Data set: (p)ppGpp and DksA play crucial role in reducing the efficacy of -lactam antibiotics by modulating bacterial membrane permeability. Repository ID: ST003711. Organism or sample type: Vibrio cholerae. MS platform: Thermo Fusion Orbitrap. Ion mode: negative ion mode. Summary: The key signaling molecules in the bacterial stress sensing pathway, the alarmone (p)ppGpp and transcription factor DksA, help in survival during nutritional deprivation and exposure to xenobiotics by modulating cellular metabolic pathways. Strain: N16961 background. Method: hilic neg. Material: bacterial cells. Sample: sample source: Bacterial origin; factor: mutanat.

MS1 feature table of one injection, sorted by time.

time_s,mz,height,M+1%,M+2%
1181,404.9524,6.0e3,-,-
1181,442.9077,5.6e3,-,-
1181,105.0456,4.5e3,-,-
1181,178.0621,4.4e3,-,-
1183,172.9578,3.1e4,-,-
1183,380.8893,1.4e4,-,-
1183,406.9495,1.2e4,-,-
1183,382.8865,1.1e4,-,-
1183,408.9466,1.1e4,-,-
1183,244.9612,9.2e3,-,-
1183,348.9254,9.1e3,-,-
1183,566.7877,7.4e3,-,-
1183,414.8505,6.6e3,-,-
1183,394.9050,6.2e3,-,-
1183,410.9437,5.8e3,-,-
1183,379.2314,5.8e3,-,-
1183,225.1690,5.0e3,-,-
1183,219.1755,4.7e3,-,-
1183,396.9020,4.4e3,-,-
1184,125.8989,7.2e3,-,-
1184,420.9652,5.7e3,-,-
1184,558.8924,5.0e3,-,-
1186,123.9019,2.0e4,-,-
1186,459.3273,1.8e4,32,-
1186,125.9001,8.5e3,-,-
1186,374.9855,4.7e3,-,-
1186,156.0050,4.7e3,-,-
1186,484.8418,4.5e3,-,-
1188,368.8358,2.5e4,-,-
1188,123.0562,7.0e3,-,-
1188,409.3114,6.8e3,-,-
1188,519.3485,6.7e3,-,-
1188,530.8499,6.0e3,-,-
1188,566.7695,5.7e3,-,-
1188,604.7826,5.6e3,-,-
1188,136.9414,5.4e3,-,-
1188,470.7898,5.2e3,-,-
1188,251.1484,5.0e3,-,-
1188,378.9045,4.6e3,-,-
1188,458.9096,4.6e3,-,-
1190,380.2251,1.3e4,-,-
1192,123.0086,4.5e3,-,-
1193,296.8824,2.3e4,-,-
1193,424.8024,1.1e4,-,-
1193,164.0208,7.9e3,-,-
1193,248.8688,4.9e3,-,-
1193,103.0399,4.8e3,-,-
1195,378.2280,3.4e4,-,-
1195,272.8562,2.0e4,-,-
1195,156.0012,8.6e3,-,-
1195,622.7497,5.9e3,-,-
1195,580.7380,5.0e3,-,-
1197,466.8129,1.5e4,-,-
1197,408.8283,1.3e4,-,-
1197,142.9960,1.0e4,-,-
1197,448.8468,8.4e3,-,-
1197,588.7513,6.9e3,-,-
1197,434.8648,5.8e3,-,-
1199,189.0894,5.7e3,-,-
1200,196.9943,1.6e4,-,-
1200,157.0519,7.6e3,-,-
1200,280.9085,5.0e3,-,-
1202,312.8488,8.7e3,-,-
1202,514.8186,6.6e3,-,-
1202,426.8007,6.5e3,-,-
1202,452.8183,5.1e3,-,-
1204,157.1233,3.7e4,-,-
1204,236.9186,2.2e4,-,-
1204,94.9804,2.0e4,-,-
1204,350.8697,1.6e4,-,-
1204,394.8594,1.2e4,-,-
1204,372.8127,9.8e3,-,-
1204,564.7901,7.9e3,-,-
1204,171.0675,5.7e3,-,-
1206,252.8926,3.8e4,-,-
1206,506.8054,7.9e3,-,-
1206,436.8706,7.0e3,-,-
1206,466.7869,5.8e3,-,-
1206,227.9829,5.3e3,-,-
1206,544.7224,5.2e3,-,-
1206,127.0763,5.1e3,-,-
1206,91.0035,4.9e3,-,-
1206,293.0032,4.8e3,-,-
1208,160.9493,2.1e4,-,-
1208,136.8916,2.0e4,-,-
1208,482.7036,7.4e3,-,-
1208,540.7456,6.3e3,-,-
1208,434.7948,6.0e3,-,-
1208,460.7973,5.5e3,-,-
1208,508.7277,4.9e3,-,-
1208,324.9821,4.9e3,-,-
1208,169.0869,4.6e3,-,-
1209,116.9594,1.9e4,-,-
1209,220.8873,1.5e4,-,-
1209,262.8456,1.2e4,-,-
1209,566.7043,7.1e3,-,-
1209,522.7794,6.5e3,-,-
1209,133.9496,5.1e3,-,-
1211,326.8252,2.0e4,-,-
1211,490.7741,9.5e3,-,-
1211,524.7716,8.0e3,-,-
1211,238.9108,5.8e3,-,-
1211,119.0249,5.4e3,-,-
1213,370.8334,1.5e4,-,-
1213,254.8907,8.5e3,-,-
1213,410.7686,7.8e3,-,-
1213,506.7479,7.7e3,-,-
1213,468.7270,7.2e3,-,-
1213,78.9187,6.5e3,-,-
1213,100.9854,6.2e3,-,-
1215,334.8384,2.0e4,-,-
1215,272.8380,1.6e4,-,-
1215,318.8644,1.4e4,-,-
1215,432.8155,1.1e4,-,-
1215,360.8227,1.0e4,-,-
1215,426.7937,9.6e3,-,-
1215,466.7296,7.5e3,-,-
1215,336.8365,6.7e3,-,-
1215,470.7900,5.8e3,-,-
1215,392.8545,4.9e3,-,-
1215,640.7201,4.4e3,-,-
1216,468.8105,8.4e3,-,-
1216,396.8388,6.4e3,-,-
1216,298.8806,6.0e3,-,-
1216,294.8773,5.8e3,-,-
1216,132.9000,5.0e3,-,-
1218,134.8945,6.1e4,-,-
1218,158.9700,5.4e4,-,-
1218,360.3122,4.6e4,22,-
1218,346.7887,2.1e4,-,-
1218,135.8946,7.6e3,-,-
1218,332.8123,6.0e3,-,-
1218,108.0213,5.2e3,-,-
1218,458.7165,4.5e3,-,-
1220,328.8229,1.1e4,-,-
1220,428.7917,1.1e4,-,-
1220,238.8594,9.7e3,-,-
1220,498.7350,6.8e3,-,-
1220,484.7010,6.5e3,-,-
1220,508.7456,6.0e3,-,-
1220,116.9782,5.7e3,-,-
1222,270.8588,3.8e4,-,-
1222,484.7585,7.8e3,-,-
1222,580.6806,4.7e3,-,-
1223,370.8150,1.6e4,-,-
1223,408.7710,1.2e4,-,-
1223,544.7224,6.0e3,-,-
1223,564.7070,5.8e3,-,-
1223,354.8412,5.8e3,-,-
1223,296.8175,5.1e3,-,-
1225,392.7971,9.6e3,-,-
1225,526.7690,8.2e3,-,-
1225,444.8232,6.2e3,-,-
1225,153.0304,5.2e3,-,-
1225,298.8618,5.1e3,-,-
1225,318.9217,5.0e3,-,-
1227,114.9801,5.8e4,-,-
1227,310.8513,1.9e4,-,-
1227,402.7559,9.0e3,-,-
1227,444.7478,5.1e3,-,-
1227,386.8647,4.7e3,-,-
1227,504.7218,4.6e3,-,-
1229,98.9667,5.7e4,-,-
1229,236.8613,4.3e4,-,-
1229,328.8174,1.7e4,-,-
1229,444.7658,1.4e4,-,-
1229,134.9444,6.0e3,-,-
1229,540.6624,5.9e3,-,-
1229,492.7717,5.7e3,-,-
1229,219.1755,4.7e3,-,-
1231,310.7939,1.7e4,-,-
1231,416.8414,8.0e3,-,-
1231,92.9327,7.0e3,-,-
1231,604.7251,4.6e3,-,-
1232,228.8481,3.3e4,-,-
1232,442.7685,1.3e4,-,-
1232,420.7787,8.4e3,-,-
1232,542.7430,7.6e3,-,-
1232,542.6598,7.3e3,-,-
1232,394.7945,6.2e3,-,-
1232,582.6781,5.2e3,-,-
1232,134.8660,4.7e3,-,-
1234,134.9255,3.7e4,-,-
1234,159.9652,1.9e4,-,-
1234,312.7915,8.9e3,-,-
1234,482.7609,7.5e3,-,-
1234,542.7251,6.2e3,-,-
1234,530.7926,5.6e3,-,-
1234,306.7755,4.7e3,-,-
1234,225.1861,4.7e3,-,-
1236,134.8945,4.9e4,-,-
1236,386.7240,6.5e3,-,-
1236,600.7021,5.6e3,-,-
1236,430.7894,5.4e3,-,-
1236,496.6329,4.9e3,-,-
1238,161.9445,1.6e4,-,-
1238,400.7578,1.2e4,-,-
1238,434.7553,5.5e3,-,-
1238,406.7446,5.1e3,-,-
1239,288.8041,9.4e3,-,-
1239,468.7923,7.7e3,-,-
1239,500.7287,7.2e3,-,-
1239,418.7814,5.9e3,-,-
1239,556.6364,5.3e3,-,-
1239,372.7943,4.8e3,-,-
1241,330.8148,1.4e4,-,-
1241,230.8453,1.3e4,-,-
1241,160.9681,6.4e3,-,-
1243,134.8945,5.2e4,-,-
1243,212.9574,9.0e3,-,-
1243,348.7679,8.9e3,-,-
1243,446.7634,7.0e3,-,-
1243,136.9414,4.7e3,-,-
1245,127.0011,3.1e4,-,-
1245,346.7706,1.1e4,-,-
1245,274.8355,8.4e3,-,-
1245,518.6984,8.3e3,-,-
1245,384.7266,6.2e3,-,-
1245,474.6906,5.3e3,-,-
1245,368.7525,5.3e3,-,-
1245,336.8177,4.9e3,-,-
1245,159.1025,4.7e3,-,-
1245,560.6308,4.6e3,-,-
1247,212.8741,1.6e4,-,-
1247,294.8199,1.1e4,-,-
1247,169.8770,9.0e3,-,-
1247,108.0214,5.9e3,-,-
1247,144.9543,4.9e3,-,-
1248,386.7814,1.1e4,-,-
1248,320.8043,8.0e3,-,-
1248,264.8429,7.5e3,-,-
1248,460.7139,7.1e3,-,-
1248,196.9834,6.3e3,-,-
1248,118.9181,6.0e3,-,-
1250,302.7808,1.6e4,-,-
1250,136.9225,1.4e4,-,-
1250,286.8069,1.2e4,-,-
1250,384.7839,1.0e4,-,-
1250,446.7452,5.0e3,-,-
1254,502.7244,9.1e3,-,-
1254,436.7526,8.0e3,-,-
1254,308.7675,6.7e3,-,-
1254,214.8713,6.7e3,-,-
1254,520.6958,5.0e3,-,-
1255,98.9667,5.7e4,-,-
1255,246.8142,4.0e4,-,-
1255,344.7913,2.4e4,-,-
1255,90.9357,1.8e4,-,-
1255,304.7782,1.3e4,-,-
1255,250.8090,8.5e3,-,-
1255,480.6772,7.2e3,-,-
1255,496.6513,6.8e3,-,-
1255,418.7813,6.2e3,-,-
1257,94.9249,3.3e4,-,-
1257,558.6335,7.6e3,-,-
1257,362.7368,6.8e3,-,-
1257,564.7065,5.2e3,-,-
1257,452.6415,4.8e3,-,-
1257,592.6311,4.7e3,-,-
1257,290.7962,4.4e3,-,-
1259,376.7133,7.5e3,-,-
1259,574.6624,5.1e3,-,-
1261,230.8403,2.4e4,-,-
1261,232.8374,1.5e4,-,-
1261,458.7165,6.9e3,-,-
1261,169.8770,6.4e3,-,-
1261,360.7394,6.1e3,-,-
1261,534.6464,6.0e3,-,-
1261,100.9645,4.7e3,-,-
1261,380.7086,4.4e3,-,-
1262,117.9546,8.5e3,-,-
1262,576.6574,6.8e3,-,-
1262,444.7477,5.1e3,-,-
1264,248.8114,2.8e4,-,-
1264,134.9444,5.6e3,-,-
1264,460.6565,5.5e3,-,-
1264,306.7755,4.8e3,-,-
1264,556.6933,4.4e3,-,-
1266,418.7240,1.3e4,-,-
1266,378.7109,6.9e3,-,-
1266,444.6824,6.2e3,-,-
1266,311.2958,5.0e3,-,-
1266,121.0390,4.9e3,-,-
1268,285.2712,5.3e3,-,-
1268,498.6306,4.7e3,-,-
1268,346.8460,4.6e3,-,-
1268,435.2698,4.4e3,-,-
1270,422.7188,9.1e3,-,-
1270,108.0214,7.4e3,-,-
1270,382.7001,6.4e3,-,-
1270,498.6487,5.6e3,-,-
1270,550.6185,5.2e3,-,-
1271,420.7213,1.8e4,-,-
1271,492.6567,8.5e3,-,-
1271,516.7011,6.1e3,-,-
1271,446.7634,5.7e3,-,-
1271,127.0763,5.4e3,-,-
1271,418.7814,4.9e3,-,-
1271,375.2486,4.8e3,-,-
1273,322.7441,2.7e4,-,-
1273,324.7415,1.4e4,-,-
1273,380.7025,1.1e4,-,-
1273,404.7470,1.1e4,-,-
1273,348.7863,8.7e3,-,-
1273,74.9617,6.6e3,-,-
1273,536.6414,5.6e3,-,-
1273,416.8478,4.8e3,-,-
1275,135.9208,5.3e4,-,-
1275,494.6538,1.1e4,-,-
1277,496.6335,5.8e3,-,-
1277,113.0242,5.0e3,-,-
1278,127.0011,4.6e4,-,-
1278,306.7702,1.6e4,-,-
1278,478.6795,9.7e3,-,-
1278,556.6077,5.5e3,-,-
1278,225.1860,4.6e3,-,-
1280,468.6120,9.2e3,-,-
1280,554.6101,7.3e3,-,-
1280,414.7055,7.2e3,-,-
1282,396.6767,1.8e4,-,-
1282,520.6779,5.9e3,-,-
1282,518.6152,5.0e3,-,-
1282,136.9910,4.4e3,-,-
1284,570.5838,7.1e3,-,-
1284,402.7496,6.9e3,-,-
1284,666.4806,6.3e3,-,-
1284,340.7729,5.6e3,-,-
1284,594.5454,5.1e3,-,-
1284,526.5750,4.6e3,-,-
1285,304.7729,1.4e4,-,-
1285,378.7053,6.9e3,-,-
1285,572.5812,6.8e3,-,-
1285,668.4778,6.4e3,-,-
1285,476.6821,6.3e3,-,-
1285,142.0508,5.2e3,-,-
1285,227.9829,4.9e3,-,-
1287,552.6129,1.1e4,-,-
1287,121.0390,5.2e3,-,-
1289,472.6067,1.5e4,-,-
1289,376.6843,6.0e3,-,-
1291,127.0011,5.4e4,-,-
1291,548.5366,6.1e3,-,-
1291,458.6300,5.9e3,-,-
1291,356.7156,5.4e3,-,-
1291,566.5896,4.7e3,-,-
1291,652.5038,4.6e3,-,-
1291,97.0405,4.5e3,-,-
1293,132.9541,5.3e3,-,-
1293,282.7830,5.2e3,-,-
1293,145.0869,4.8e3,-,-
1293,252.9787,4.7e3,-,-
1293,283.7863,4.6e3,-,-
1294,318.7256,8.1e3,-,-
1294,436.6694,7.0e3,-,-
1294,460.6564,5.0e3,-,-
1296,320.7469,2.4e4,-,-
1296,398.7314,6.2e3,-,-
1296,450.6460,5.3e3,-,-
1300,568.5865,6.7e3,-,-
1300,264.9137,6.1e3,-,-
1300,169.8769,5.6e3,-,-
1301,542.5448,5.5e3,-,-
1301,452.6377,5.3e3,-,-
1301,622.4692,5.3e3,-,-
1303,392.6587,6.8e3,-,-
1303,85.0293,5.7e3,-,-
1303,400.6715,5.4e3,-,-
1303,131.0712,4.8e3,-,-
1305,169.8767,6.6e3,-,-
1305,125.0355,6.3e3,-,-
1305,137.0243,5.9e3,-,-
1305,178.8426,5.5e3,-,-
1305,127.0763,5.1e3,-,-
1305,344.9313,4.4e3,-,-
1307,394.6795,1.1e4,-,-
1307,464.5942,9.8e3,-,-
1307,738.3873,6.8e3,-,-
1307,374.9855,6.1e3,-,-
1307,194.9058,5.5e3,-,-
1307,326.1108,5.1e3,-,-
1307,590.5217,4.9e3,-,-
1309,144.1109,5.8e4,-,-
1309,470.6093,1.7e4,-,-
1309,474.6040,6.6e3,-,-
1309,430.6483,5.6e3,-,-
1309,240.8691,5.1e3,-,-
1309,328.9007,4.7e3,-,-
1310,280.8876,1.0e4,-,-
1310,566.5896,4.7e3,-,-
1310,666.4517,4.5e3,-,-
1310,187.0975,4.4e3,-,-
1312,596.4843,6.5e3,-,-
1312,296.9189,5.6e3,-,-
1314,154.9472,5.4e3,-,-
1314,698.3989,4.5e3,-,-
1316,532.5627,6.3e3,-,-
1317,80.9166,5.4e3,-,-
1317,286.8900,4.6e3,-,-
1319,225.1861,6.5e3,-,-
1319,450.6171,6.4e3,-,-
